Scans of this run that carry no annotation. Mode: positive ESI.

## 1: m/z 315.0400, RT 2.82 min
{"masses": [181.176, 183.115, 211.143, 227.087, 233.120, 241.129, 255.132, 269.279, 279.133, 283.071, 287.219, 296.160, 297.182, 298.206], "heights": [10, 11, 10, 14, 18, 9, 27, 29, 15, 75, 18, 8, 100, 17]}

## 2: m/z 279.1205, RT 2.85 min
{"masses": [123.083, 165.087, 191.119, 201.075, 205.148, 215.095, 219.113, 221.197, 233.168, 237.176, 243.189, 247.082, 251.187, 261.167], "heights": [9, 5, 22, 8, 6, 7, 15, 12, 16, 6, 17, 6, 7, 100]}

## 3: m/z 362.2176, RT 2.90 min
{"masses": [99.023, 101.055, 111.071, 113.061, 115.146, 123.078, 157.038, 285.213, 302.223, 317.340, 327.142, 343.269, 344.256, 345.182], "heights": [19, 8, 7, 14, 7, 8, 9, 5, 7, 5, 11, 6, 29, 100]}

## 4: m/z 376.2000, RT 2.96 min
{"masses": [97.103, 99.069, 101.138, 111.136, 113.133, 115.108, 157.055, 169.093, 299.257, 301.004, 316.331, 341.137, 358.440, 359.222], "heights": [12, 33, 6, 7, 8, 6, 52, 7, 7, 5, 5, 36, 29, 100]}

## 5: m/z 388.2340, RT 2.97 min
{"masses": [235.296, 251.160, 257.133, 289.235, 317.260, 329.214, 331.222, 343.263, 345.236, 347.273, 353.266, 354.188, 371.230, 372.202], "heights": [6, 5, 6, 5, 5, 15, 9, 6, 7, 7, 19, 11, 100, 100]}

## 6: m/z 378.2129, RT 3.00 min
{"masses": [97.127, 99.058, 101.133, 113.025, 115.062, 123.113, 141.126, 157.165, 248.245, 318.260, 342.357, 343.277, 360.284, 361.146], "heights": [34, 67, 42, 47, 52, 26, 28, 60, 29, 27, 23, 29, 91, 100]}

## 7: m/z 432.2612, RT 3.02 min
{"masses": [123.096, 303.210, 320.894, 345.229, 355.187, 373.226, 375.264, 377.082, 387.232, 389.317, 397.250, 398.189, 415.269, 416.221], "heights": [6, 6, 5, 10, 5, 11, 8, 7, 6, 7, 8, 14, 62, 100]}

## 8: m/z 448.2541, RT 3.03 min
{"masses": [97.134, 99.074, 113.129, 115.131, 123.146, 157.088, 169.132, 187.187, 318.188, 326.343, 371.298, 413.088, 430.520, 431.234], "heights": [11, 12, 10, 15, 14, 16, 24, 8, 26, 12, 13, 34, 20, 100]}

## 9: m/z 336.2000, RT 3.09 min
{"masses": [113.142, 115.065, 131.129, 141.086, 222.222, 248.315, 273.291, 276.254, 277.193, 278.257, 290.197, 301.261, 318.206, 319.172], "heights": [13, 21, 14, 6, 8, 7, 6, 6, 14, 8, 8, 11, 100, 57]}

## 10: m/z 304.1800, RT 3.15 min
{"masses": [95.001, 97.135, 123.151, 137.112, 159.121, 169.186, 215.242, 227.097, 241.176, 244.264, 258.172, 269.186, 286.274, 287.121], "heights": [4, 7, 3, 5, 3, 6, 7, 7, 5, 3, 3, 14, 22, 100]}

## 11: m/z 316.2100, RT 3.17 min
{"masses": [85.089, 102.138, 176.058, 184.174, 189.112, 216.136, 239.180, 256.117, 257.163, 260.173, 271.209, 281.162, 298.258, 299.151], "heights": [2, 3, 13, 5, 2, 100, 7, 3, 15, 5, 3, 9, 11, 53]}

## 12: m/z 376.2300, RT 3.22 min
{"masses": [97.073, 99.042, 113.081, 123.101, 125.169, 141.093, 146.193, 157.047, 169.163, 209.055, 299.215, 341.194, 358.408, 359.168], "heights": [9, 40, 12, 9, 6, 6, 5, 46, 9, 6, 5, 39, 23, 100]}

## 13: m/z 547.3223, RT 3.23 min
{"masses": [269.175, 341.236, 343.248, 357.271, 417.179, 459.274, 487.239, 489.283, 503.333, 512.272, 515.419, 529.231, 530.325, 538.171], "heights": [7, 8, 7, 24, 46, 12, 18, 18, 9, 15, 12, 100, 96, 11]}

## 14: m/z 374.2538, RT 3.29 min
{"masses": [86.088, 111.069, 113.100, 146.093, 169.168, 297.182, 299.258, 302.239, 314.241, 321.151, 329.175, 339.247, 356.058, 357.187], "heights": [35, 4, 12, 51, 6, 13, 3, 3, 6, 4, 4, 17, 14, 100]}

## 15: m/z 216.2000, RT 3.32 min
{"masses": [87.061, 100.116, 104.086, 119.967, 156.016, 158.068, 159.122, 170.175, 175.076, 188.153, 193.060, 198.185, 199.163], "heights": [19, 100, 5, 6, 8, 12, 3, 10, 11, 5, 3, 97, 66]}

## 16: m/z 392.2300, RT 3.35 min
{"masses": [99.061, 113.025, 123.075, 149.083, 157.179, 169.090, 262.224, 332.227, 346.156, 356.347, 357.273, 373.294, 374.256, 375.200], "heights": [23, 20, 8, 8, 25, 7, 7, 7, 9, 7, 32, 10, 57, 100]}

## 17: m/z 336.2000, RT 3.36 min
{"masses": [97.064, 103.946, 104.897, 111.079, 113.059, 117.857, 122.107, 123.080, 124.084, 248.204, 266.118, 318.210, 326.726], "heights": [36, 24, 24, 28, 67, 22, 28, 33, 35, 36, 28, 100, 27]}

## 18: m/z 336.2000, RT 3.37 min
{"masses": [97.096, 99.114, 101.101, 113.072, 115.059, 123.114, 141.177, 248.131, 276.138, 290.221, 300.321, 301.200, 318.194, 319.274], "heights": [9, 8, 11, 9, 17, 11, 7, 8, 13, 9, 9, 14, 100, 49]}

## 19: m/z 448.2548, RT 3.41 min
{"masses": [97.103, 99.075, 109.110, 113.083, 115.068, 123.058, 157.137, 169.049, 318.266, 371.187, 381.281, 413.257, 430.304, 431.209], "heights": [12, 15, 9, 13, 16, 13, 10, 24, 30, 12, 9, 24, 27, 100]}

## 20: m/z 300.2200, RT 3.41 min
{"masses": [100.076, 146.118, 271.145, 272.148], "heights": [61, 69, 100, 40]}

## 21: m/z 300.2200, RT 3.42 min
{"masses": [199.232, 200.137, 212.210, 237.264, 240.249, 254.263, 255.293, 259.115, 264.195, 268.273, 269.255, 282.175, 283.141, 300.222], "heights": [1, 1, 1, 1, 1, 2, 1, 1, 1, 2, 5, 7, 20, 100]}

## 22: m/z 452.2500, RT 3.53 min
{"masses": [97.048, 99.048, 111.048, 113.046, 157.102, 322.307, 388.228, 392.251, 395.135, 396.148, 418.249, 433.219, 434.250, 435.293], "heights": [12, 25, 19, 25, 17, 11, 39, 15, 33, 70, 14, 40, 100, 30]}

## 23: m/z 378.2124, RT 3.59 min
{"masses": [97.112, 101.093, 111.078, 113.147, 123.148, 136.968, 141.081, 157.013, 159.135, 171.002, 248.069, 343.131, 360.314, 361.206], "heights": [44, 43, 41, 38, 37, 14, 35, 55, 15, 15, 53, 33, 72, 100]}

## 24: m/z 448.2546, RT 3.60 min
{"masses": [97.126, 99.026, 109.122, 111.133, 113.113, 115.152, 123.041, 157.008, 169.044, 318.189, 413.127, 429.333, 430.336, 431.186], "heights": [13, 13, 10, 11, 12, 14, 15, 16, 22, 25, 33, 11, 33, 100]}

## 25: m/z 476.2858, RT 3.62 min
{"masses": [113.108, 123.082, 346.289, 347.284, 389.397, 417.078, 419.318, 431.393, 433.246, 441.161, 442.249, 458.499, 459.327, 460.297], "heights": [6, 6, 6, 10, 8, 17, 11, 6, 10, 7, 13, 15, 100, 67]}

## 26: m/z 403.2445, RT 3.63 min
{"masses": [255.194, 271.118, 283.319, 329.155, 343.264, 345.162, 346.319, 347.236, 357.369, 361.271, 367.361, 368.382, 385.265, 386.206], "heights": [12, 17, 32, 45, 25, 17, 30, 35, 14, 14, 21, 14, 100, 94]}

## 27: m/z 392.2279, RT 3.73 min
{"masses": [97.098, 99.101, 101.128, 113.050, 115.126, 157.200, 262.289, 329.284, 332.246, 341.244, 357.264, 373.354, 374.294, 375.198], "heights": [15, 24, 12, 27, 14, 23, 10, 13, 12, 13, 43, 15, 62, 100]}

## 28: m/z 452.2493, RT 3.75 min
{"masses": [99.075, 113.031, 123.132, 322.190, 388.165, 392.231, 395.192, 396.101, 417.190, 433.273, 434.227, 435.216, 443.853, 452.253], "heights": [12, 13, 8, 9, 66, 16, 23, 74, 8, 23, 100, 27, 9, 89]}

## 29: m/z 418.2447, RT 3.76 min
{"masses": [275.222, 301.108, 307.203, 319.242, 331.172, 345.247, 359.260, 361.251, 373.267, 375.267, 383.263, 384.320, 401.266, 402.305], "heights": [8, 11, 9, 7, 10, 9, 26, 13, 13, 13, 15, 17, 100, 61]}

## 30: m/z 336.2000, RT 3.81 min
{"masses": [95.090, 222.200, 248.211, 272.852, 274.315, 276.155, 278.339, 290.314, 292.316, 300.276, 301.192, 308.271, 318.249, 319.184], "heights": [6, 8, 6, 7, 8, 12, 6, 14, 6, 15, 8, 5, 100, 50]}

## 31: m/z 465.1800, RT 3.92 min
{"masses": [331.139, 335.197, 377.121, 387.207, 405.214, 409.113, 429.173, 433.162, 433.778, 446.461, 447.306], "heights": [4, 1, 4, 66, 2, 65, 1, 100, 3, 1, 6]}

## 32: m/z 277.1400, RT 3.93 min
{"masses": [123.080, 137.096, 149.023, 161.060, 175.076, 203.071, 221.082, 277.142], "heights": [1, 1, 100, 3, 14, 10, 2, 12]}

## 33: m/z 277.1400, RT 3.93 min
{"masses": [57.036, 123.155, 149.049, 203.075, 205.067, 217.187, 219.177, 221.179, 231.223, 235.247, 241.281, 249.178, 259.183, 260.226], "heights": [4, 2, 79, 100, 41, 3, 3, 7, 3, 3, 3, 2, 24, 4]}

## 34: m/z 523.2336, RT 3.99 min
{"masses": [95.085, 97.065, 99.044, 123.042, 137.058, 165.091, 195.099, 223.094, 237.111, 293.136, 409.219, 433.149, 465.174, 506.176], "heights": [54, 91, 79, 100, 54, 43, 52, 60, 80, 40, 45, 76, 60, 49]}

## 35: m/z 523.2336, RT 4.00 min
{"masses": [281.219, 323.237, 337.132, 377.230, 393.221, 409.289, 435.306, 463.367, 465.264, 477.439, 504.600, 505.388, 506.371, 514.907], "heights": [11, 13, 12, 12, 25, 13, 23, 42, 100, 13, 22, 64, 35, 22]}

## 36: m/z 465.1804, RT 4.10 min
{"masses": [331.174, 369.283, 377.124, 387.227, 409.151, 433.184, 447.304], "heights": [4, 1, 2, 60, 59, 100, 2]}

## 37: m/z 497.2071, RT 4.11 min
{"masses": [197.099, 245.144, 301.247, 367.180, 371.267, 401.263, 409.279, 419.260, 437.273, 440.223, 441.203, 447.231, 465.246, 479.249], "heights": [13, 1, 2, 1, 1, 44, 2, 100, 1, 2, 4, 22, 58, 31]}

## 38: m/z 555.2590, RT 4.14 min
{"masses": [295.132, 309.114, 311.132, 325.168, 367.121, 425.187, 465.406, 467.305, 495.223, 497.175, 537.371, 538.388, 546.905, 555.260], "heights": [4, 4, 4, 4, 3, 10, 5, 4, 8, 100, 12, 3, 12, 24]}

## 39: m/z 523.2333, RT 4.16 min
{"masses": [293.156, 307.164, 337.197, 365.209, 393.283, 409.309, 435.396, 445.267, 461.329, 463.369, 465.164, 504.522, 505.308, 506.318], "heights": [10, 7, 7, 8, 9, 11, 10, 7, 7, 12, 100, 13, 34, 10]}

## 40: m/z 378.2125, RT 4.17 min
{"masses": [97.134, 99.037, 101.114, 111.038, 113.012, 115.016, 123.078, 141.111, 142.128, 157.056, 248.213, 322.026, 360.253, 361.218], "heights": [78, 81, 59, 56, 68, 100, 75, 89, 28, 60, 95, 45, 87, 89]}

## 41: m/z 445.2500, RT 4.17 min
{"masses": [96.001, 123.042, 195.097, 251.975, 253.195, 255.122, 271.206, 313.165, 341.013, 376.384, 405.123, 427.315], "heights": [5, 7, 6, 6, 26, 10, 100, 14, 7, 5, 5, 8]}

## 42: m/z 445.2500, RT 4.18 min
{"masses": [253.178, 255.144, 271.260, 313.239, 385.317, 387.296, 399.381, 409.229, 410.244, 426.444, 427.283, 428.381, 429.135, 436.783], "heights": [13, 10, 77, 15, 21, 14, 27, 21, 11, 13, 100, 96, 38, 37]}

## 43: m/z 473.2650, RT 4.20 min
{"masses": [123.121, 267.177, 269.127, 341.207, 343.283, 385.270, 413.312, 415.354, 437.359, 438.291, 454.556, 455.339, 456.258, 473.265], "heights": [7, 8, 7, 8, 9, 11, 10, 8, 15, 9, 13, 52, 31, 100]}

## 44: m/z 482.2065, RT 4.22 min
{"masses": [123.144, 267.041, 351.147, 352.240, 393.294, 407.421, 421.267, 422.198, 423.212, 424.188, 463.357, 464.460, 465.218, 473.930], "heights": [2, 2, 3, 4, 3, 2, 3, 4, 2, 2, 11, 21, 100, 2]}

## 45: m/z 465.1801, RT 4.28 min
{"masses": [331.185, 377.151, 387.221, 409.123, 433.177], "heights": [4, 3, 65, 63, 100]}

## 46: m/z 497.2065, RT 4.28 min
{"masses": [197.061, 245.202, 301.211, 371.232, 401.215, 401.865, 409.119, 419.237, 440.148, 441.135, 447.169, 465.174, 479.189], "heights": [13, 1, 2, 2, 42, 1, 2, 100, 2, 5, 21, 60, 28]}

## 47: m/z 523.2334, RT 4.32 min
{"masses": [279.240, 281.114, 293.231, 295.292, 321.217, 323.274, 337.402, 365.263, 393.283, 409.348, 435.247, 463.378, 465.224, 505.437], "heights": [3, 3, 5, 4, 3, 3, 4, 5, 4, 4, 3, 13, 100, 17]}

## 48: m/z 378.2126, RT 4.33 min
{"masses": [99.040, 101.080, 111.125, 113.064, 115.128, 123.093, 141.102, 157.154, 248.176, 321.116, 322.022, 348.233, 360.153, 361.244], "heights": [58, 30, 24, 22, 30, 26, 23, 47, 22, 36, 100, 19, 70, 75]}

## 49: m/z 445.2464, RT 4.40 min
{"masses": [255.181, 357.217, 371.325, 385.208, 387.112, 399.323, 409.308, 410.345, 426.381, 427.315, 428.240, 429.108, 436.835, 445.248], "heights": [11, 7, 6, 14, 6, 8, 15, 6, 7, 67, 43, 26, 17, 100]}

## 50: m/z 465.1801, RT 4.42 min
{"masses": [331.184, 369.294, 377.131, 387.246, 387.900, 409.159, 409.762, 433.190, 433.853], "heights": [4, 1, 2, 61, 1, 49, 1, 100, 2]}

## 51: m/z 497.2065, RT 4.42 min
{"masses": [197.046, 245.145, 301.158, 371.197, 401.193, 401.906, 409.125, 419.176, 420.011, 440.118, 441.146, 447.170, 465.165, 479.201], "heights": [14, 1, 3, 1, 43, 1, 1, 100, 1, 4, 5, 22, 57, 29]}

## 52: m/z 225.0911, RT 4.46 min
{"masses": [113.099, 115.135, 123.122, 137.092, 151.119, 165.074, 167.124, 181.083, 183.054, 189.177, 193.031, 197.084, 207.124, 225.093], "heights": [1, 2, 3, 2, 2, 28, 2, 1, 3, 3, 2, 100, 24, 77]}

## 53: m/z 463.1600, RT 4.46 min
{"masses": [147.117, 275.008, 351.040, 407.102, 463.165], "heights": [1, 12, 19, 100, 28]}

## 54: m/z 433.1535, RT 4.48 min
{"masses": [117.009, 147.007, 241.089, 321.039, 347.089, 377.088, 377.760, 387.210, 388.291, 403.122, 415.272, 416.209], "heights": [1, 3, 1, 25, 6, 100, 3, 3, 1, 1, 3, 2]}

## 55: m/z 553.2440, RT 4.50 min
{"masses": [251.109, 265.171, 309.113, 323.197, 365.320, 367.283, 423.296, 439.213, 465.235, 466.247, 492.677, 493.378, 495.221, 535.357], "heights": [3, 3, 5, 3, 4, 3, 10, 3, 26, 24, 5, 6, 100, 15]}

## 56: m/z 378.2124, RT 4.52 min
{"masses": [97.019, 99.051, 111.126, 113.021, 115.125, 123.085, 141.113, 157.130, 248.091, 321.019, 322.132, 343.262, 360.173, 361.245], "heights": [30, 44, 23, 36, 46, 25, 28, 37, 26, 34, 84, 25, 86, 100]}

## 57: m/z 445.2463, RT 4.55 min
{"masses": [123.036, 195.141, 253.273, 315.203, 368.171, 384.729, 385.417, 387.179, 409.301, 410.292, 427.297, 428.289, 429.226, 436.707], "heights": [13, 13, 15, 10, 10, 14, 20, 13, 20, 12, 100, 98, 30, 30]}

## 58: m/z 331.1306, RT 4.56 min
{"masses": [83.099, 101.093, 175.033, 181.035, 227.078, 231.086, 252.998, 271.281, 275.093, 275.730, 301.328, 313.205, 314.155], "heights": [11, 5, 64, 8, 8, 42, 1, 1, 100, 2, 3, 7, 2]}

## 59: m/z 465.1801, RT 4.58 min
{"masses": [331.156, 369.217, 377.048, 387.193, 409.097, 433.139, 433.894], "heights": [4, 1, 3, 68, 34, 100, 3]}

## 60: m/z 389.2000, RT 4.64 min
{"masses": [107.084, 169.115, 175.016, 231.078, 232.083, 233.083, 276.075, 277.073, 295.217, 331.129, 332.134, 333.136, 371.259, 389.197], "heights": [1, 1, 3, 1, 2, 1, 1, 4, 1, 2, 27, 100, 1, 40]}

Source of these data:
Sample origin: Homo sapiens
MS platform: LTQ Velos ETD
Material: blood plasma
Method: LC-MS/MS lipidomics, positive mode
Dataset: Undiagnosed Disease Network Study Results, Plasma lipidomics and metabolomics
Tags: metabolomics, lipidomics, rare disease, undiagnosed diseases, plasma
